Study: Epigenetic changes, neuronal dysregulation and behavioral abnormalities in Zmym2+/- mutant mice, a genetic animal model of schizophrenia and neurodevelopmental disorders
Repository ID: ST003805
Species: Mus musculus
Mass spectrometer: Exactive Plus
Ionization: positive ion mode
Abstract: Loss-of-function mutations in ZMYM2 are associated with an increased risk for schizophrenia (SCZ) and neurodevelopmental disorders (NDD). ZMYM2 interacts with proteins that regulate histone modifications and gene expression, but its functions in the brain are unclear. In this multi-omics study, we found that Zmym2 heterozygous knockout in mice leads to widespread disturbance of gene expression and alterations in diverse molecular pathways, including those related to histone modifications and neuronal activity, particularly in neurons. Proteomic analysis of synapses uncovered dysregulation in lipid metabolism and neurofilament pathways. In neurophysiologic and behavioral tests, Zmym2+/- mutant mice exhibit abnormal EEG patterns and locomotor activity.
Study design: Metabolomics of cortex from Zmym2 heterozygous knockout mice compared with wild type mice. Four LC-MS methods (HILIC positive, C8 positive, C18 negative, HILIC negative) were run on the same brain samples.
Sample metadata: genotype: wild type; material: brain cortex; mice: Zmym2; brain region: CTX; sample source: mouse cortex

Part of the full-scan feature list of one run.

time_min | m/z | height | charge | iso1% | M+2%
7.62 | 521.383 | 1.1e5 | - | - | -
7.63 | 585.360 | 7.3e4 | - | - | -
7.64 | 578.446 | 2.7e5 | 1 | 31 | -
7.64 | 446.421 | 2.0e5 | 1 | 40 | -
7.64 | 399.384 | 8.4e4 | - | - | -
7.64 | 451.377 | 5.0e5 | 1 | 27 | -
7.64 | 444.405 | 2.6e5 | 1 | 35 | -
7.64 | 409.368 | 1.3e5 | - | - | -
7.65 | 486.453 | 2.9e5 | 1 | 34 | -
7.65 | 449.361 | 2.8e5 | - | - | -
7.65 | 429.395 | 1.9e5 | - | - | -
7.65 | 470.420 | 1.1e5 | - | - | -
7.65 | 409.384 | 9.6e4 | - | - | -
7.65 | 427.379 | 6.2e5 | 1 | 26 | -
7.66 | 491.408 | 1.9e5 | - | - | -
7.66 | 243.942 | 7.3e4 | - | - | -
7.67 | 226.952 | 1.0e5 | - | - | -
7.68 | 456.404 | 1.5e5 | 1 | 35 | -
7.69 | 889.501 | 4.3e5 | 1 | 53 | 16
7.69 | 385.274 | 6.5e5 | 1 | 29 | -
7.69 | 867.519 | 2.1e5 | 1 | 62 | -
7.69 | 911.483 | 1.2e5 | 1 | 58 | -
7.70 | 849.508 | 8.7e4 | 1 | 66 | -
7.70 | 425.267 | 7.9e4 | - | - | -
7.71 | 411.275 | 1.2e5 | 1 | 28 | -
7.72 | 379.249 | 1.9e5 | 1 | 29 | -
7.73 | 640.589 | 9.5e4 | 1 | 54 | -
7.74 | 652.516 | 3.3e5 | 1 | 49 | -
7.74 | 860.545 | 2.7e5 | 1 | 51 | 14
7.74 | 361.274 | 7.3e4 | - | - | -
7.76 | 236.084 | 8.2e4 | - | - | -
7.77 | 360.324 | 3.0e5 | 1 | 26 | -
7.79 | 236.062 | 7.5e4 | - | - | -
7.79 | 411.384 | 3.7e5 | 1 | 29 | -
7.79 | 428.410 | 1.6e5 | 1 | 32 | -
7.80 | 678.508 | 4.0e5 | 1 | 40 | 15
7.80 | 474.453 | 1.1e5 | - | - | -
7.81 | 397.368 | 2.7e5 | 1 | 29 | -
7.81 | 433.366 | 9.2e4 | - | - | -
7.82 | 442.302 | 4.2e5 | - | - | -
7.82 | 368.389 | 1.5e5 | - | - | -
7.82 | 507.403 | 1.2e5 | 1 | 38 | -
7.84 | 675.544 | 1.8e5 | 1 | 48 | -
7.84 | 414.270 | 7.3e4 | - | - | -
7.87 | 444.421 | 1.1e5 | 1 | 33 | -
7.88 | 270.978 | 1.3e5 | - | - | -
7.89 | 386.239 | 7.2e4 | - | - | -
7.91 | 236.084 | 7.2e4 | - | - | -
7.91 | 522.598 | 3.9e5 | 1 | 35 | -
7.92 | 451.149 | 7.8e4 | - | - | -
7.94 | 236.059 | 7.7e4 | - | - | -
7.94 | 413.267 | 2.5e5 | - | - | -
7.95 | 460.437 | 2.7e5 | 1 | 40 | -
7.95 | 443.410 | 2.4e5 | - | - | -
7.95 | 481.366 | 1.3e5 | - | - | -
7.95 | 500.468 | 1.3e5 | - | - | -
7.95 | 678.476 | 7.9e4 | 1 | 48 | -
7.96 | 780.530 | 7.8e4 | 1 | 53 | -
7.96 | 474.453 | 9.4e4 | - | - | -
7.96 | 700.573 | 7.4e4 | - | - | -
7.97 | 704.524 | 4.5e5 | 1 | 47 | 11
7.97 | 794.921 | 9.1e4 | 2 | 104 | -
7.97 | 952.969 | 1.6e5 | 2 | 64 | -
7.97 | 930.485 | 1.2e5 | 2 | 100 | -
7.97 | 949.459 | 1.1e5 | 1 | 42 | -
7.97 | 941.475 | 2.4e5 | 2 | 95 | -
7.97 | 366.140 | 2.2e5 | - | - | -
7.97 | 928.008 | 1.2e5 | 2 | 94 | -
7.97 | 274.093 | 9.0e4 | - | - | -
7.97 | 449.376 | 7.8e4 | - | - | -
7.97 | 938.469 | 7.2e4 | 2 | 89 | -
7.98 | 919.495 | 4.5e5 | 2 | 88 | -
7.98 | 385.235 | 2.3e5 | - | - | -
7.98 | 936.521 | 1.7e5 | 2 | 87 | -
7.98 | 772.939 | 4.3e5 | 2 | 89 | -
7.98 | 952.467 | 1.6e5 | 1 | 64 | -
7.98 | 963.457 | 1.2e5 | 2 | 104 | -
7.98 | 960.450 | 1.0e5 | 2 | 98 | -
7.99 | 949.961 | 8.9e4 | 1 | 33 | -
7.99 | 532.471 | 8.6e4 | 1 | 37 | -
7.99 | 783.930 | 7.6e4 | 2 | 83 | -
7.99 | 654.380 | 1.1e5 | - | - | -
8.00 | 701.560 | 3.5e5 | 1 | 42 | 12
8.02 | 519.440 | 9.8e4 | 1 | 33 | -
8.02 | 721.587 | 2.6e5 | 1 | 51 | 13
8.02 | 431.386 | 9.8e4 | - | - | -
8.03 | 452.364 | 1.2e5 | - | - | -
8.04 | 430.379 | 1.9e5 | - | - | -
8.04 | 429.373 | 1.7e5 | - | - | -
8.05 | 443.304 | 9.3e4 | - | - | -
8.06 | 692.524 | 1.8e5 | 1 | 46 | 17
8.06 | 728.523 | 1.3e5 | 1 | 49 | -
8.07 | 915.569 | 8.1e4 | 1 | 56 | -
8.07 | 597.490 | 7.7e4 | - | - | -
8.08 | 774.610 | 7.9e4 | - | - | -
8.08 | 838.561 | 7.5e4 | 1 | 50 | -
8.09 | 902.496 | 3.5e5 | 1 | 55 | 17
8.09 | 924.478 | 1.8e5 | 1 | 55 | 21
8.09 | 800.520 | 8.4e4 | 1 | 63 | -
8.10 | 475.378 | 1.2e5 | 1 | 32 | -
